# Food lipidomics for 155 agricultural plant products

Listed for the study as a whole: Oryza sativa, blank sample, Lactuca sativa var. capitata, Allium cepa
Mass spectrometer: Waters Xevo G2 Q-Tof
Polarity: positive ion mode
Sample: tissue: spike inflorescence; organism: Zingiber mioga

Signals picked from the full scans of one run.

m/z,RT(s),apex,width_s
719.4826,204,2.0e3,14
1176.8626,204,1.5e3,5
670.5089,204,1.4e3,6
655.4708,204,1.4e3,11
701.4831,204,1.3e3,9
721.5216,204,1.1e3,17
189.1651,204,1.1e3,25
653.4758,204,1.1e3,7
275.2369,204,9.2e2,11
916.6576,204,8.8e2,8
637.4536,204,8.5e2,32
675.5028,204,6.0e2,13
598.4154,204,5.0e2,5
370.3038,206,1.5e3,5
621.4533,206,1.2e3,25
731.5476,206,7.4e2,20
733.5378,206,6.8e2,10
743.5038,206,6.3e2,13
841.5826,206,5.2e2,12
685.4994,207,1.1e3,21
749.5267,207,9.8e2,17
660.4809,207,9.3e2,13
318.2413,207,8.3e2,10
630.4484,207,7.2e2,13
604.4478,207,6.3e2,17
648.4782,207,5.7e2,17
730.5090,207,4.8e2,14
419.3150,208,2.3e3,11
706.5136,208,1.6e3,4
338.2741,208,1.3e3,11
854.5972,208,1.1e3,20
823.5807,208,9.6e2,25
413.3549,208,8.2e2,8
693.4996,208,8.2e2,16
170.1301,208,6.6e2,42
743.5599,208,4.6e2,11
633.4723,209,1.9e3,11
822.5907,209,1.6e3,8
306.2796,209,1.4e3,6
767.5648,209,1.1e3,15
950.6674,209,8.1e2,12
587.4210,209,7.4e2,15
399.3451,209,7.1e2,8
724.4947,210,2.2e3,8
748.5050,210,2.2e3,13
614.4745,210,1.9e3,9
614.4087,210,1.9e3,14
916.6430,210,1.7e3,10
653.4938,210,1.5e3,22
672.4934,210,1.4e3,9
644.4707,210,9.3e2,14
771.5623,210,7.3e2,17
728.5015,210,7.1e2,6
171.1488,210,5.8e2,11
413.7995,210,4.7e2,7
723.5561,210,3.6e2,9
690.5184,212,2.3e3,18
699.5094,212,1.9e3,13
655.4910,212,1.6e3,12
775.5752,212,9.5e2,18
629.4780,212,8.5e2,8
752.5036,212,8.1e2,12
993.6678,212,7.0e2,11
317.2085,212,5.1e2,13
639.4847,215,2.2e3,25
674.5193,215,1.8e3,16
647.4758,215,1.3e3,12
1004.6896,215,1.1e3,16
820.5475,215,1.0e3,16
989.7037,215,8.9e2,20
970.6734,215,7.4e2,9
1020.6838,215,7.2e2,13
674.4822,215,7.0e2,17
731.5304,215,6.4e2,15
284.2076,215,5.1e2,10
268.1917,215,4.7e2,11
931.6213,217,2.1e3,12
640.4966,217,1.5e3,14
950.6761,217,8.6e2,14
670.5171,217,8.3e2,23
617.4597,217,7.4e2,11
969.6983,217,4.1e2,14
840.5650,217,4.0e2,18
736.4885,218,2.2e3,13
614.4332,218,1.8e3,13
1008.7025,218,1.6e3,16
628.4679,218,1.5e3,18
615.4472,218,1.4e3,21
603.4439,218,1.2e3,33
434.3703,218,9.2e2,8
720.5241,218,8.8e2,10
691.5218,218,5.1e2,16
1022.7063,218,4.3e2,25
992.7068,220,2.4e3,21
715.5113,220,1.7e3,30
788.5375,220,1.5e3,23
1007.7006,220,1.4e3,12
598.4255,220,1.3e3,24
1006.6981,220,1.1e3,25
147.9330,220,9.0e2,18
1010.7022,220,8.9e2,18
820.5683,220,8.8e2,16
411.7855,220,8.3e2,19
968.6802,220,7.7e2,20
1010.7464,220,5.4e2,27
320.2310,220,4.7e2,25
597.4824,223,1.9e3,7
704.5226,223,1.6e3,21
420.7862,223,1.1e3,16
985.6788,223,1.1e3,10
934.6480,223,1.1e3,24
894.6424,223,9.7e2,16
671.5204,223,8.9e2,28
676.4958,223,8.7e2,15
573.4328,223,7.6e2,16
696.4874,223,7.3e2,12
732.5030,223,6.6e2,10
660.5104,223,5.9e2,16
361.2712,223,5.5e2,24
606.4586,223,4.4e2,13
526.3642,225,2.4e3,9
919.6520,225,1.8e3,12
1014.7221,225,1.7e3,16
776.5262,225,8.5e2,27
823.5440,225,7.9e2,12
188.9588,225,6.8e2,38
922.6592,225,6.7e2,11
978.6949,225,5.6e2,18
806.5626,227,1.9e3,15
976.6960,227,1.4e3,13
807.5775,227,6.7e2,15
658.5035,227,4.4e2,14
848.5738,229,1.4e3,22
682.4843,229,8.7e2,19
1489.0035,229,5.5e2,14
1467.0354,231,2.3e3,11
937.6446,231,1.1e3,20
1509.0754,231,8.0e2,17
717.5331,231,4.8e2,13
434.8034,233,2.3e3,11
716.5073,233,2.0e3,17
1013.7213,233,1.6e3,25
954.6843,233,1.5e3,24
937.6716,233,1.4e3,21
424.7920,233,1.1e3,21
1453.0082,233,6.3e2,26
868.6023,236,1.9e3,11
425.7993,236,1.7e3,20
1481.0253,236,1.3e3,17
603.4326,236,8.3e2,17
790.5471,238,1.6e3,19
824.5725,238,1.1e3,27
1562.1012,240,2.4e3,17
756.3617,240,1.2e3,13
804.5532,240,1.1e3,8
938.6778,242,9.8e2,24
1498.0761,242,7.6e2,13
978.7180,242,7.6e2,26
1496.0649,244,2.0e3,8
719.5333,244,1.7e3,19
754.5404,244,8.9e2,19
826.5979,244,8.4e2,20
950.6564,244,7.4e2,13
812.5856,246,2.3e3,9
901.6442,246,2.0e3,32
601.5177,246,1.8e3,38
582.4305,246,1.4e3,9
337.2694,246,1.1e3,22
619.4525,246,1.1e3,13
313.2766,246,1.0e3,19
917.6574,246,1.0e3,15
899.6626,246,8.0e2,17
591.4958,251,2.2e3,7
184.0743,251,1.6e3,28
760.3530,251,8.6e2,9
818.5954,251,5.2e2,11
1455.0315,253,1.5e3,20
1456.0565,253,1.3e3,11
902.6580,253,8.9e2,42
1500.0911,253,8.2e2,10
779.5725,253,6.7e2,13
1429.0338,253,5.1e2,19
1458.0474,255,8.2e2,24
789.5856,257,1.6e3,13
743.5494,257,1.1e3,13
916.6602,257,9.2e2,15
1034.6658,257,7.0e2,28
695.4618,257,6.8e2,21
1481.0368,257,5.3e2,11
361.2709,257,3.4e2,15
697.4770,259,2.0e3,23
932.6484,259,1.3e3,15
1006.7074,259,9.0e2,21
899.6357,259,8.5e2,17
414.3072,259,8.4e2,24
1430.9983,259,7.6e2,11
1020.7109,259,6.0e2,10
1432.0336,259,5.9e2,19
953.6937,259,4.1e2,22
1089.7431,261,2.2e3,15
